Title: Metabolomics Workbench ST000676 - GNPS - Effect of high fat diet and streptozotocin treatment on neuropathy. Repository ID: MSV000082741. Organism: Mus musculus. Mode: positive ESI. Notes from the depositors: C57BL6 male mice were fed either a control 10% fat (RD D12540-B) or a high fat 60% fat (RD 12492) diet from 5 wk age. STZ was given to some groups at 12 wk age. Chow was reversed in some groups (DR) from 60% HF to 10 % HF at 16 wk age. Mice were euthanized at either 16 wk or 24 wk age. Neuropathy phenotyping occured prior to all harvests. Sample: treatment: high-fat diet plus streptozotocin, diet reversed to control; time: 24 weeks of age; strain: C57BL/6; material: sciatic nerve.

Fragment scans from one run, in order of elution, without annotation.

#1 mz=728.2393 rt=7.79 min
337.2736 (41) | 339.2885 (1000) | 390.2782 (562) | 462.3009 (65) | 587.5403 (371) | 710.5639 (45)

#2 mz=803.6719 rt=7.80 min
184.0730 (825) | 185.0756 (122) | 603.5925 (76) | 604.5956 (86) | 605.5968 (166) | 621.5987 (75) | 622.6026 (100) | 623.6111 (193) | 641.6253 (80) | 785.6573 (1000)

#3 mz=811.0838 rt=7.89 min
264.2692 (271) | 282.2802 (72) | 600.6090 (63) | 612.6080 (335) | 614.6238 (71) | 630.6181 (805) | 631.6270 (84) | 648.6300 (134) | 792.6710 (1000) | 793.6737 (174)

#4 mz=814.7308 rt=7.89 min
125.0005 (78) | 184.0735 (1000) | 184.9629 (44) | 185.0759 (401) | 634.6196 (47) | 796.6787 (422) | 812.0907 (155)

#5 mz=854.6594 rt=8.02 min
184.0729 (59) | 656.6326 (12) | 657.6351 (13) | 674.6415 (156) | 692.6547 (281) | 795.5458 (42) | 819.6871 (35) | 836.6875 (14) | 837.6929 (36) | 854.6644 (1000)

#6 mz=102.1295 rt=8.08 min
60.0467 (1000) | 60.0837 (148) | 102.1277 (737)

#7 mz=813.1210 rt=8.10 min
184.0733 (90) | 284.2947 (67) | 614.6229 (48) | 632.6326 (771) | 633.6389 (76) | 650.6428 (1000) | 651.6494 (144) | 794.6796 (86)

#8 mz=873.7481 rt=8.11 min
184.0731 (142) | 687.6218 (45) | 688.6290 (566) | 815.6995 (1000)

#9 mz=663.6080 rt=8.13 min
269.2256 (127) | 270.2292 (111) | 287.2366 (212) | 288.2404 (194) | 341.3056 (987) | 342.3090 (1000) | 361.2741 (183) | 362.2772 (236) | 628.5381 (685) | 646.5481 (799)

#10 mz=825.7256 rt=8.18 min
264.2679 (103) | 265.2711 (59) | 627.6260 (125) | 644.6339 (63) | 645.6363 (374) | 663.6442 (57) | 684.5951 (90) | 807.6889 (1000)

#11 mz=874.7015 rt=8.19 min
184.0731 (82) | 689.6431 (437) | 816.6470 (1000)

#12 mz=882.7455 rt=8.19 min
644.6179 (30) | 644.6503 (30) | 689.6435 (15) | 739.6627 (9) | 806.6871 (116) | 824.6727 (34) | 824.6994 (21) | 847.6758 (12) | 879.8959 (11) | 882.7478 (1000)

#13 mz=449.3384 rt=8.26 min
59.0620 (634) | 449.3411 (1000)

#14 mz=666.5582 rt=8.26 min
252.2680 (62) | 264.2681 (270) | 282.2793 (42) | 618.6160 (105) | 630.6189 (328) | 648.6282 (1000) | 666.5608 (46)

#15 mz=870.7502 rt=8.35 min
59.0631 (37) | 184.0730 (55) | 264.2684 (34) | 614.6237 (38) | 632.6343 (157) | 650.6435 (29) | 794.6869 (362) | 812.6964 (119) | 867.9640 (15) | 870.7412 (1000)

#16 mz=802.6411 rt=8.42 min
184.0728 (187) | 661.6115 (1000)

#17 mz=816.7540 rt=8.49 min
125.0001 (67) | 184.0731 (1000) | 185.0758 (394) | 636.6560 (99) | 653.6622 (56) | 654.6669 (183) | 798.6938 (233) | 814.0972 (133)

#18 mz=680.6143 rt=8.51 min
381.3000 (438) | 383.3149 (406) | 407.3149 (567) | 409.3311 (527) | 575.5028 (1000) | 663.4521 (122) | 663.5550 (40)

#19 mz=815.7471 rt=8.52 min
184.0728 (600) | 634.6489 (131) | 635.6512 (452) | 652.6591 (237) | 653.6616 (1000) | 797.6914 (156) | 813.0984 (77)

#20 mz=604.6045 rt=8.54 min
236.2384 (34) | 264.2654 (345) | 282.2718 (55) | 574.6080 (79) | 586.5583 (26) | 586.6080 (99) | 604.5980 (1000)

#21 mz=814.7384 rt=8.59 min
184.0730 (171) | 634.6483 (518) | 652.6595 (1000) | 796.6862 (111)

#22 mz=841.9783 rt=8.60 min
184.0730 (1000) | 660.6601 (50) | 661.6633 (271) | 678.6779 (64) | 679.6779 (455) | 782.6283 (56) | 823.7092 (67) | 838.6838 (52) | 839.7049 (50)

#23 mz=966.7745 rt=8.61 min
280.2639 (42) | 282.2780 (544) | 308.2947 (280) | 561.5266 (128) | 587.5382 (249) | 700.5189 (82) | 726.5566 (28) | 966.7870 (1000)

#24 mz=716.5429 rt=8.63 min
280.2617 (555) | 282.2737 (286) | 311.2510 (142) | 339.2901 (1000) | 341.3000 (357) | 575.4991 (335) | 601.5114 (221) | 681.5606 (177) | 699.5794 (179) | 699.6044 (187)

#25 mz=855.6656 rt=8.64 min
184.0723 (94) | 683.5901 (39) | 713.6436 (33) | 714.6431 (542) | 807.5848 (65) | 844.6752 (611) | 855.6705 (1000)

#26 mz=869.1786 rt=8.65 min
184.0731 (719) | 663.6172 (87) | 685.6046 (234) | 807.5945 (107) | 809.5941 (337) | 844.6747 (788) | 845.6803 (783) | 866.6567 (1000) | 867.6663 (834) | 869.1726 (541)

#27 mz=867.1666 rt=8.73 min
146.9821 (98) | 661.6124 (237) | 662.6202 (41) | 683.5936 (842) | 684.5963 (144) | 807.5864 (1000) | 808.5879 (240) | 867.1605 (229)

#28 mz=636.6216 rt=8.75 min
264.2681 (343) | 282.2803 (42) | 600.6113 (88) | 618.6171 (1000) | 636.6271 (269)

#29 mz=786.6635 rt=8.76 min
307.2989 (44) | 392.2931 (518) | 395.3520 (1000) | 397.3672 (68) | 518.3598 (87) | 645.6180 (350) | 768.6311 (51)

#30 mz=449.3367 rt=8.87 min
59.0620 (544) | 321.2056 (162) | 322.2102 (88) | 336.1754 (90) | 368.3355 (40) | 393.3090 (111) | 449.3363 (1000)

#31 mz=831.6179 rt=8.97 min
689.6431 (242) | 690.6451 (1000)

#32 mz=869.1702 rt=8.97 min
184.0725 (1000) | 685.5882 (249) | 690.6476 (599) | 809.5981 (207) | 844.6897 (163) | 845.6785 (279) | 858.7101 (222) | 866.6252 (219) | 866.6757 (229) | 867.6629 (237)

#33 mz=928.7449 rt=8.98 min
184.0728 (59) | 868.6063 (123) | 870.6931 (1000) | 928.7485 (297)

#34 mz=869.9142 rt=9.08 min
184.0712 (1000) | 664.6306 (127) | 686.5997 (156) | 686.6177 (116) | 807.5784 (112) | 810.6185 (282) | 844.6688 (581) | 844.7185 (153) | 851.7235 (163) | 866.6647 (864)

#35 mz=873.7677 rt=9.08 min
125.0003 (85) | 184.0730 (1000) | 184.9623 (52) | 185.0754 (353) | 609.4685 (70) | 870.9255 (361)

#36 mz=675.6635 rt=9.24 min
360.3524 (265) | 640.6280 (1000) | 658.6397 (47) | 675.6658 (120)

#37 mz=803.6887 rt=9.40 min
59.0633 (192) | 184.0729 (322) | 367.3793 (132) | 413.2639 (860) | 623.6202 (68) | 641.6229 (148) | 662.6160 (1000) | 688.6352 (305) | 743.6241 (106) | 785.6555 (92)

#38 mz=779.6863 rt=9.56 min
59.0629 (51) | 221.0495 (16) | 473.3282 (17) | 474.3259 (24) | 474.3483 (16) | 552.5141 (21) | 726.5969 (18) | 744.6243 (206) | 762.6292 (51) | 779.6797 (1000)

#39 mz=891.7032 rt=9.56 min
576.5052 (230) | 577.5181 (178) | 578.5172 (368) | 591.4973 (488) | 592.4993 (1000) | 604.5382 (231) | 617.5112 (370) | 618.5154 (708) | 620.5328 (166) | 874.7535 (528)

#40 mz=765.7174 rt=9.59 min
465.3927 (427) | 466.3965 (635) | 468.4125 (580) | 491.4080 (560) | 492.4121 (984) | 493.4229 (414) | 494.4274 (713) | 520.4426 (542) | 548.4733 (468) | 576.5063 (1000)

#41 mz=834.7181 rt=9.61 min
88.1126 (184) | 184.0728 (62) | 489.4330 (48) | 535.4264 (52) | 549.4841 (104) | 575.5004 (1000) | 577.5189 (485) | 603.5316 (777) | 817.6962 (81)

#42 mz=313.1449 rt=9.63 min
91.0550 (797) | 149.0237 (1000) | 165.1452 (51) | 205.0835 (253) | 239.0744 (62) | 245.2201 (62) | 295.2350 (51) | 313.1425 (557)

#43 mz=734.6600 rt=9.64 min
184.0739 (844) | 475.3779 (71) | 479.4445 (973) | 489.4235 (181) | 491.4446 (299) | 505.4262 (90) | 517.4620 (94) | 519.4776 (534) | 717.6426 (86) | 734.6595 (1000)

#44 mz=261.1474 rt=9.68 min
98.9754 (894) | 99.9811 (1000) | 103.0931 (69) | 107.0870 (140) | 141.0399 (80) | 151.0819 (83) | 158.9927 (512) | 160.0314 (171) | 160.0404 (86)

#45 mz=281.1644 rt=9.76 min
149.0224 (558) | 150.0264 (802) | 151.0274 (1000) | 205.0846 (47) | 206.0898 (60) | 207.0890 (146) | 281.1656 (194)

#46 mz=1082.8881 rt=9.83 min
603.5880 (36) | 621.6026 (32) | 1047.8998 (600) | 1065.9036 (237) | 1082.8962 (1000)

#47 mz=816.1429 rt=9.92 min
184.0730 (1000) | 185.0730 (47)

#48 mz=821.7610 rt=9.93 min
521.4480 (367) | 522.4561 (497) | 523.4620 (598) | 524.4654 (428) | 547.4624 (319) | 548.4720 (657) | 549.4773 (1000) | 550.4806 (832) | 575.4942 (489) | 576.4978 (551)

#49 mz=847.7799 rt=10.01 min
547.4673 (324) | 548.4728 (524) | 549.4808 (388) | 550.4862 (486) | 573.4788 (343) | 574.4868 (523) | 575.4964 (717) | 576.5026 (1000) | 602.5136 (216) | 830.7198 (530)

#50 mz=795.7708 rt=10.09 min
495.4408 (260) | 496.4444 (395) | 521.4557 (725) | 522.4592 (995) | 523.4704 (556) | 524.4739 (832) | 549.4872 (652) | 550.4903 (1000) | 552.5070 (169) | 578.5219 (357)

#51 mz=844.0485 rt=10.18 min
124.9970 (41) | 184.0725 (1000) | 185.0776 (50) | 547.4824 (59) | 573.4893 (219) | 575.5145 (41) | 577.5217 (44) | 659.5854 (110) | 827.7231 (53)

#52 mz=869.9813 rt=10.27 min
184.0726 (1000) | 573.4677 (113) | 573.4883 (276) | 596.4916 (115) | 599.4927 (346) | 601.5176 (251) | 603.5180 (103) | 684.6093 (206) | 685.6190 (123) | 852.7336 (398)

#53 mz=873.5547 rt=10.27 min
573.4867 (577) | 574.4904 (785) | 575.5018 (806) | 576.5048 (1000) | 578.5213 (483) | 599.5025 (625) | 600.5058 (913) | 601.5179 (354) | 602.5211 (616) | 856.7458 (795)

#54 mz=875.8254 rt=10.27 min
574.4894 (88) | 575.5011 (633) | 576.5054 (1000) | 577.5132 (349) | 578.5180 (418) | 601.5139 (284) | 602.5195 (428) | 603.5317 (297) | 604.5364 (549) | 858.7578 (327)

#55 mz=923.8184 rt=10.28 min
311.2369 (115) | 575.5031 (199) | 576.5059 (314) | 577.5177 (773) | 578.5206 (1000) | 623.5031 (209) | 624.5062 (409) | 649.5179 (205) | 650.5214 (479) | 906.7614 (433)

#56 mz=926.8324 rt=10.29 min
600.5062 (227) | 601.5126 (363) | 602.5203 (335) | 603.5259 (351) | 625.5153 (117) | 626.5215 (374) | 627.5278 (586) | 628.5371 (560) | 629.5411 (664) | 909.7806 (1000)

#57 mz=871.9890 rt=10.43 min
184.0724 (1000) | 185.0762 (64) | 573.4860 (66) | 573.5072 (56) | 574.4890 (54) | 601.5046 (56) | 687.6265 (103) | 854.7025 (59) | 868.9518 (98) | 869.9277 (55)

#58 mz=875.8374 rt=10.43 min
574.4891 (93) | 575.4995 (819) | 576.5028 (1000) | 577.5142 (647) | 578.5178 (818) | 601.5151 (715) | 602.5187 (934) | 603.5322 (340) | 604.5338 (543) | 858.7585 (523)

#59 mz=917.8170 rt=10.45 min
611.8745 (44) | 612.8835 (473) | 613.8899 (1000) | 614.8942 (140) | 917.8208 (137)

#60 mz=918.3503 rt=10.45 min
612.8844 (220) | 613.8893 (980) | 614.8959 (211) | 918.3485 (1000)
